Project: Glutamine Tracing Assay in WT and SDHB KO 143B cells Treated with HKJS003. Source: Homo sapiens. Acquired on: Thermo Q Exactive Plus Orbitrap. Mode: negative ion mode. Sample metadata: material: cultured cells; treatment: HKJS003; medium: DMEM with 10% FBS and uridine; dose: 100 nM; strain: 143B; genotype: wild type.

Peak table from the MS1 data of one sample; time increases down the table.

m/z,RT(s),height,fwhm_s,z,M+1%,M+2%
225.089,541,2.3e5,6,-,-,-
108.056,541,2.1e5,17,-,-,-
166.061,541,2.0e5,11,-,-,-
132.019,541,1.8e5,6,-,-,-
76.003,541,1.8e5,6,-,-,-
143.035,541,1.7e5,7,-,-,-
115.014,541,1.7e5,6,-,-,-
228.089,541,1.6e5,7,-,-,-
237.089,541,1.5e5,6,-,-,-
177.042,541,1.3e5,6,-,-,-
199.062,541,1.3e5,10,-,-,-
243.099,541,1.2e5,17,-,-,-
164.082,541,1.1e5,9,-,-,-
132.040,541,1.1e5,13,-,-,-
203.067,541,1.0e5,6,-,-,-
229.012,541,7.9e4,10,-,-,-
247.094,541,7.9e4,7,-,-,-
167.057,541,7.4e4,6,-,-,-
227.105,541,6.8e4,4,-,-,-
222.078,541,6.6e4,4,-,-,-
226.109,541,6.5e4,3,-,-,-
190.017,541,6.4e4,13,-,-,-
152.038,541,6.3e4,6,-,-,-
257.116,541,6.2e4,7,-,-,-
158.081,541,6.0e4,6,-,-,-
199.097,541,5.9e4,10,-,-,-
153.091,541,5.8e4,7,-,-,-
227.069,541,5.6e4,4,-,-,-
258.100,541,5.6e4,4,-,-,-
83.013,541,5.4e4,7,-,-,-
269.089,541,5.2e4,7,-,-,-
198.078,542,3.9e5,10,-,-,-
158.046,542,2.7e5,10,-,-,-
213.089,542,2.5e5,11,-,-,-
108.038,542,2.1e5,11,-,-,-
188.057,542,1.9e5,10,-,-,-
196.062,542,1.7e5,10,-,-,-
211.073,542,1.6e5,9,-,-,-
256.020,542,1.5e5,9,-,-,-
158.035,542,1.4e5,9,-,-,-
162.078,542,1.3e5,6,-,-,-
259.023,542,1.3e5,10,1,26,-
199.073,542,1.2e5,9,-,-,-
158.071,542,1.2e5,10,-,-,-
251.004,542,1.1e5,7,-,-,-
148.062,542,1.1e5,7,-,-,-
170.046,542,1.0e5,7,-,-,-
233.078,542,9.2e4,4,-,-,-
172.070,542,6.9e4,7,-,-,-
140.071,542,6.1e4,10,-,-,-
428.016,542,8.8e4,14,-,-,-
427.021,542,6.9e4,10,-,-,-
576.161,542,6.5e4,9,1,16,-
175.024,543,4.4e5,10,-,-,-
107.052,543,3.6e5,13,-,-,-
223.074,543,8.9e4,3,-,-,-
333.998,543,7.5e4,6,-,-,-
429.013,543,7.2e4,11,-,-,-
393.095,544,1.0e5,10,1,11,-
103.039,545,2.9e5,16,-,-,-
89.042,545,2.7e5,13,-,-,-
131.083,545,2.2e5,107,-,-,-
154.050,545,2.0e5,16,-,-,-
789.142,545,9.1e4,11,-,-,-
99.008,545,8.5e4,32,-,-,-
136.039,545,7.3e4,13,-,-,-
116.079,545,5.3e4,14,-,-,-
150.030,546,3.6e5,10,-,-,-
76.038,546,3.0e5,10,-,-,-
94.003,546,1.8e5,9,-,-,-
314.042,546,1.4e5,13,-,-,-
200.173,546,6.5e4,39,-,-,-
415.077,546,5.4e4,11,-,-,-
323.029,547,2.0e5,11,-,-,-
232.010,547,1.3e5,12,-,-,-
308.070,547,1.1e5,11,-,-,-
317.028,548,1.2e5,9,-,-,-
120.028,548,1.2e5,11,-,-,-
103.021,548,9.1e4,10,-,-,-
421.065,548,7.3e4,9,-,-,-
790.141,548,6.0e4,7,-,-,-
494.047,548,5.4e4,11,-,-,-
101.034,548,5.2e4,16,-,-,-
303.053,548,5.2e4,9,-,-,-
192.017,549,1.9e5,11,-,-,-
322.045,549,1.9e5,10,-,-,-
251.972,549,9.6e4,10,-,-,-
408.008,549,8.3e4,7,-,-,-
158.925,549,5.8e4,7,-,-,-
304.036,549,2.6e5,11,2,27,-
402.994,549,7.2e4,9,-,-,-
129.031,551,8.5e4,6,-,-,-
273.038,551,7.9e4,17,-,-,-
707.002,551,6.1e4,6,-,-,-
169.123,551,5.4e4,27,-,-,-
206.163,551,5.4e4,9,-,-,-
509.199,551,1.6e5,9,1,27,-
467.151,551,1.3e5,7,1,22,-
613.085,551,6.0e4,11,-,-,-
380.027,551,5.6e4,10,-,-,-
